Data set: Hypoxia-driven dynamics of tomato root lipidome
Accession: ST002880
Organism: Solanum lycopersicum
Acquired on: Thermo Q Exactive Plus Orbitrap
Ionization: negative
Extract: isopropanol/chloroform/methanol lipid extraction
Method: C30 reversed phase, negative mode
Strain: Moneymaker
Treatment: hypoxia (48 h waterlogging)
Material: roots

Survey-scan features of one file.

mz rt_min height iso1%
843.5030 10.66 1.0e5 52
117.9178 10.69 6.3e5 -
772.5141 10.69 3.9e5 55
115.9152 10.69 1.5e5 -
784.5135 10.69 1.1e5 50
711.5058 10.69 7.1e4 59
116.9681 10.69 6.2e4 -
199.8505 10.72 4.2e5 -
112.9808 10.72 1.6e5 -
729.4719 10.72 1.6e5 50
162.8925 10.72 1.5e5 -
417.8760 10.72 1.3e5 40
805.4868 10.72 1.2e5 -
200.8508 10.72 1.1e5 -
228.8535 10.72 6.4e4 -
767.4874 10.75 5.8e5 51
259.9008 10.75 4.4e5 -
256.9064 10.75 2.2e5 -
176.9125 10.75 1.4e5 -
194.0816 10.75 1.3e5 -
198.8638 10.75 1.3e5 -
210.9160 10.75 9.4e4 -
340.8597 10.75 8.7e4 -
144.8653 10.75 6.1e4 -
130.9278 10.77 4.0e5 -
145.9256 10.77 1.9e5 -
342.8551 10.77 1.6e5 -
160.9345 10.77 1.0e5 -
115.8792 10.77 1.0e5 -
112.9457 10.77 9.2e4 -
144.9162 10.77 9.2e4 -
257.9083 10.77 7.7e4 -
158.8922 10.77 6.4e4 -
303.8986 10.80 3.9e5 -
158.9689 10.80 1.3e5 -
842.5557 10.80 7.3e4 65
112.9897 10.80 7.2e4 -
206.8828 10.80 6.8e4 -
115.9250 10.80 6.6e4 -
112.9978 10.80 6.1e4 -
202.8568 10.80 5.9e4 -
260.8991 10.83 1.2e5 -
115.8781 10.83 1.0e5 -
274.8959 10.83 1.0e5 -
157.9000 10.83 9.6e4 -
144.9176 10.83 6.7e4 -
583.1366 10.83 6.4e4 -
116.8859 10.83 6.3e4 -
343.8530 10.83 6.1e4 -
618.4776 10.85 4.6e5 35
144.9295 10.85 7.9e4 -
824.5454 10.88 3.2e5 38
778.5028 10.88 1.9e5 55
341.8575 10.88 1.5e5 -
127.0388 10.88 8.3e4 -
682.4456 10.91 1.3e5 -
643.3490 10.91 8.0e4 47
629.1270 10.91 6.9e4 -
112.9800 10.93 1.6e5 -
515.3745 10.93 1.5e5 47
160.9901 10.93 1.3e5 -
304.8988 10.93 1.1e5 -
115.9227 10.93 1.1e5 -
597.3434 10.93 1.0e5 37
583.3618 10.93 7.9e4 -
117.9178 10.96 6.3e5 -
119.9230 10.96 1.1e5 -
144.9284 10.96 8.4e4 -
135.8937 10.96 7.5e4 -
816.5397 10.96 7.3e4 -
228.9055 10.96 7.2e4 -
211.0794 10.96 6.4e4 -
722.4773 10.99 3.2e5 40
752.5238 10.99 2.0e5 37
567.3907 10.99 1.1e5 54
115.9594 10.99 1.0e5 -
407.3533 10.99 6.1e4 -
112.9804 11.01 1.4e5 -
957.5797 11.01 9.4e4 57
743.4872 11.01 6.9e4 42
717.4717 11.04 3.6e5 41
158.9814 11.04 1.6e5 -
118.9315 11.04 1.3e5 -
114.9886 11.04 1.2e5 -
242.9057 11.04 7.4e4 -
161.8930 11.04 7.3e4 -
769.5029 11.04 6.7e4 -
226.9781 11.07 2.2e5 -
115.9237 11.07 1.5e5 -
793.5122 11.07 1.0e5 -
116.9315 11.07 8.9e4 -
667.4352 11.07 7.5e4 51
744.5273 11.09 3.2e5 43
201.8585 11.09 2.2e5 -
411.2211 11.09 2.2e5 31
564.4036 11.09 1.8e5 31
112.9808 11.09 1.3e5 -
696.4616 11.09 1.0e5 43
158.9101 11.09 8.3e4 -
840.5399 11.09 8.1e4 -
725.5220 11.09 7.5e4 -
113.0242 11.09 7.5e4 -
338.8577 11.09 7.1e4 -
158.9834 11.09 6.4e4 -
193.9308 11.09 6.1e4 -
841.5139 11.12 4.4e5 43
684.4615 11.12 4.0e5 36
456.2188 11.12 3.9e5 28
526.4479 11.12 1.6e5 43
158.9676 11.12 1.5e5 -
158.9690 11.12 1.3e5 -
159.0392 11.12 1.1e5 -
794.4964 11.12 1.0e5 -
640.4259 11.12 7.2e4 -
311.2958 11.12 5.9e4 -
920.5958 11.15 6.0e5 52
623.4532 11.15 8.3e4 36
736.4934 11.15 7.0e4 54
819.5028 11.17 2.5e5 48
112.9449 11.17 1.2e5 -
776.5536 11.20 2.9e5 57
741.4716 11.20 7.4e4 -
146.9224 11.31 3.2e5 -
710.4771 11.31 1.7e5 -
973.4746 11.31 9.3e4 -
887.5140 11.34 2.3e5 57
764.5254 11.38 6.8e4 -
113.0238 11.41 1.1e5 -
877.2167 11.43 1.3e5 89
636.4250 11.43 7.3e4 46
933.5045 11.44 3.3e5 59
127.0388 11.44 6.7e4 -
575.4354 11.47 7.8e4 46
112.9896 11.49 5.9e4 -
798.5298 11.52 2.2e5 -
112.9800 11.52 1.2e5 -
789.5150 11.52 8.6e4 -
116.9232 11.52 7.1e4 -
739.4564 11.55 2.0e5 49
112.9884 11.55 1.2e5 -
756.4826 11.57 6.1e5 48
782.4983 11.57 2.3e5 41
113.0232 11.57 1.6e5 -
112.9805 11.57 1.4e5 -
101.9227 11.57 1.1e5 -
158.9812 11.57 1.1e5 -
213.9103 11.57 1.0e5 -
336.8559 11.57 9.0e4 -
341.8574 11.57 8.4e4 -
159.0395 11.57 7.6e4 -
226.9782 11.57 7.2e4 -
160.9346 11.57 6.6e4 -
200.8583 11.60 4.0e5 -
303.8986 11.60 1.7e5 20
259.9008 11.60 1.6e5 -
199.8505 11.60 1.4e5 -
158.9676 11.60 1.2e5 -
655.4351 11.60 1.2e5 35
112.9446 11.60 1.0e5 -
115.9150 11.60 9.3e4 -
342.8551 11.60 8.9e4 -
437.2058 11.60 8.0e4 -
158.9083 11.60 7.2e4 -
819.5010 11.63 4.8e5 52
643.1788 11.63 1.7e5 -
600.4673 11.63 9.1e4 56
716.4573 11.63 7.6e4 -
115.9145 11.63 7.3e4 -
711.4805 11.63 7.3e4 -
714.5087 11.66 3.8e5 43
740.5249 11.66 3.0e5 53
765.5162 11.66 1.5e5 48
813.5484 11.66 1.4e5 -
371.2241 11.66 6.8e4 -
561.4198 11.68 1.2e5 -
483.4424 11.68 6.2e4 40
146.9223 11.71 2.9e5 -
602.4800 11.71 2.8e5 42
588.4672 11.71 1.8e5 47
812.5456 11.76 2.9e5 -
791.5320 11.76 2.4e5 46
736.5478 11.79 6.2e4 53
885.4220 11.82 1.3e5 59
884.4235 11.82 7.7e4 -
146.9222 11.84 3.3e5 -
836.4177 11.84 1.1e5 53
761.5614 11.84 7.4e4 -
383.2595 11.87 2.6e5 28
769.5031 11.89 4.5e5 42
731.4874 11.89 2.1e5 -
127.0388 11.89 9.0e4 -
529.3901 11.89 7.2e4 -
774.5298 11.92 4.6e5 67
483.3847 11.92 2.9e5 36
829.5137 11.92 1.8e5 54
843.4128 11.92 1.2e5 54
159.0410 11.92 1.0e5 -
469.4265 11.92 9.5e4 -
294.1796 11.92 6.7e4 -
130.9278 11.95 3.0e5 -
118.9254 11.95 2.8e5 -
740.4874 11.95 2.7e5 46
487.3794 11.95 1.0e5 34
483.1957 11.97 9.8e4 -
790.5687 11.97 6.0e4 -
860.4711 12.00 1.2e5 -
158.9082 12.00 1.2e5 -
838.5612 12.03 5.1e5 50
100.9245 12.03 4.0e5 -
780.5185 12.03 2.4e5 65
158.9675 12.03 1.6e5 -
136.8905 12.03 1.4e5 -
754.5037 12.03 9.6e4 -
832.4708 12.03 8.1e4 -
732.4908 12.08 9.9e4 -
427.3431 12.08 6.7e4 -
497.4215 12.11 4.8e5 31
858.4680 12.11 4.0e5 57
748.5142 12.11 2.7e5 58
812.4622 12.11 1.4e5 51
776.5365 12.11 1.3e5 36
830.4735 12.11 1.2e5 -
861.4705 12.11 8.7e4 -
870.5259 12.13 2.5e5 63
815.4602 12.13 1.4e5 66
112.9978 12.14 6.9e4 -
130.0497 12.14 5.9e4 -
114.9327 12.17 5.1e5 -
102.9305 12.17 1.4e5 -
144.9587 12.17 9.1e4 -
222.0305 12.17 6.3e4 -
117.9178 12.19 5.7e5 -
118.9351 12.19 1.8e5 -
112.9892 12.19 1.2e5 -
160.9901 12.19 1.0e5 -
115.8790 12.19 9.6e4 -
116.9315 12.19 8.1e4 -
206.9721 12.19 7.5e4 -
144.9283 12.19 7.1e4 -
116.9313 12.19 6.9e4 -
353.2125 12.19 6.5e4 -
101.9323 12.22 6.2e5 -
131.9144 12.22 2.9e5 14
597.1890 12.22 1.3e5 48
780.5397 12.22 1.2e5 45
115.9150 12.22 1.2e5 -
437.2057 12.22 9.4e4 42
808.5131 12.22 8.9e4 60
112.9460 12.22 6.9e4 -
115.9250 12.22 6.0e4 -
142.9279 12.25 6.2e5 -
724.4929 12.25 5.6e5 41
643.1790 12.25 1.6e5 50
159.0392 12.25 1.1e5 -
116.9235 12.25 9.6e4 -
115.9600 12.25 9.1e4 -
274.8960 12.25 8.4e4 -
190.9204 12.25 7.4e4 -
407.1689 12.25 6.4e4 -
425.2370 12.25 5.9e4 -
114.9327 12.28 5.9e5 -
134.8934 12.28 4.9e5 -
130.9277 12.28 3.5e5 -
134.9206 12.28 2.0e5 -
256.9063 12.28 1.7e5 -
157.9001 12.28 9.3e4 -
795.5281 12.28 9.1e4 -
333.8562 12.28 8.5e4 -
115.9405 12.28 8.2e4 -
207.1385 12.28 7.3e4 -
417.8759 12.28 7.2e4 -
551.1990 12.28 7.1e4 -
210.9159 12.28 7.0e4 -
338.8578 12.28 6.5e4 -
145.9301 12.30 4.4e5 -
199.8504 12.30 3.3e5 20
303.8986 12.30 2.8e5 20
160.9174 12.30 2.4e5 -
770.4983 12.30 2.0e5 50
796.5125 12.30 2.0e5 50
201.8584 12.30 1.8e5 -
336.8558 12.30 1.4e5 -
101.9227 12.30 1.4e5 -
226.9781 12.30 1.4e5 -
342.8550 12.30 1.3e5 -
213.9102 12.30 1.2e5 -
754.5396 12.30 1.2e5 39
198.8638 12.30 1.2e5 -
334.8548 12.30 1.2e5 -
745.5029 12.30 1.1e5 -
779.4987 12.30 1.0e5 37
160.9345 12.30 8.6e4 -
340.8599 12.30 8.2e4 -
146.9379 12.30 7.3e4 -
335.8561 12.30 6.9e4 -
629.1270 12.30 6.8e4 52
144.9162 12.30 6.3e4 -
470.2345 12.30 6.0e4 -
257.9084 12.30 5.9e4 -
101.9323 12.33 6.0e5 6
259.9007 12.33 3.4e5 -
118.9256 12.33 3.3e5 -
147.9201 12.33 2.3e5 -
728.5252 12.33 1.6e5 44
729.4803 12.33 1.2e5 -
682.4879 12.33 1.2e5 36
118.9315 12.33 1.1e5 -
112.9445 12.33 1.0e5 -
341.8575 12.33 1.0e5 -
160.8917 12.33 1.0e5 -
666.4721 12.33 9.3e4 46
115.8781 12.33 9.1e4 -
260.8990 12.33 8.5e4 -
159.8929 12.33 8.1e4 -
119.9230 12.33 7.8e4 -
134.9265 12.33 7.4e4 -
135.8937 12.33 6.7e4 -
180.9726 12.33 6.2e4 -
575.4354 12.36 5.7e5 38
130.9278 12.36 3.3e5 -
128.9273 12.36 1.3e5 -
146.9302 12.36 8.8e4 -
176.9124 12.36 7.4e4 -
578.4190 12.36 7.1e4 42
332.8555 12.36 6.8e4 -
112.9977 12.36 6.8e4 -
113.9876 12.38 4.5e5 -
705.4716 12.38 2.0e5 37
750.5071 12.38 1.8e5 50
602.4828 12.38 1.6e5 38
112.9801 12.38 1.5e5 -
101.9400 12.38 1.3e5 -
173.9254 12.38 1.3e5 -
643.4392 12.38 6.7e4 33
728.4781 12.41 2.1e5 -
743.4871 12.41 2.1e5 44
614.5006 12.41 1.7e5 44
790.5516 12.48 2.1e5 24
975.4917 12.53 7.4e4 -
795.5020 12.53 6.2e4 -
766.5472 12.57 7.7e4 -
754.5041 12.57 6.8e4 51
803.5550 12.62 1.9e5 -
719.4876 12.67 4.4e5 43
690.5083 12.67 1.2e5 48
889.5305 12.71 1.4e5 47
947.5943 12.71 1.3e5 46
157.0496 12.71 1.2e5 -
856.5254 12.73 1.8e5 69
935.5198 12.73 1.6e5 63
791.5301 12.73 7.5e4 41
715.4564 12.76 1.4e5 46
501.4527 12.76 1.2e5 30
425.4003 12.76 8.5e4 26
784.5139 12.79 4.9e5 47
578.4195 12.79 1.7e5 38
767.4884 12.79 7.4e4 35
112.9808 12.82 9.5e4 -
158.9808 12.82 6.8e4 -
726.5509 12.84 2.4e5 41
741.4720 12.84 2.3e5 44
814.5612 12.84 1.2e5 67
158.9676 12.84 8.9e4 -
859.5346 12.87 5.8e5 53
886.5360 12.87 5.4e5 67
840.5457 12.87 1.4e5 52
762.5308 12.87 6.6e4 46
767.5320 12.89 3.7e5 55
499.3797 12.89 3.3e5 40
657.4505 12.89 1.3e5 46
453.3738 12.89 1.1e5 37
158.9681 12.89 8.4e4 -
497.3465 12.89 7.3e4 -
158.9815 12.91 9.6e4 -
384.2629 12.91 6.8e4 -
145.9225 12.94 5.3e5 -
429.3587 12.94 2.2e5 35
145.9301 12.94 1.9e5 -
160.9174 12.94 9.9e4 -
112.9884 12.94 8.2e4 -
101.9401 12.94 6.4e4 -
258.9009 12.96 5.1e5 -
212.9104 12.96 4.2e5 -
200.8583 12.96 2.6e5 -
259.9008 12.96 1.3e5 -
483.2786 12.96 1.3e5 42
718.4727 12.96 1.1e5 67
146.9224 12.99 3.1e5 -
136.8905 12.99 2.5e5 -
625.3750 12.99 2.2e5 38
671.3806 12.99 2.0e5 36
951.2349 12.99 1.2e5 84
135.8936 12.99 8.7e4 -
336.8558 12.99 7.2e4 -
201.8584 12.99 7.0e4 -
845.4284 13.02 3.2e5 48
838.4343 13.04 9.0e4 -
604.4951 13.06 5.4e5 42
830.5700 13.08 9.4e4 -
561.5232 13.10 1.2e5 42
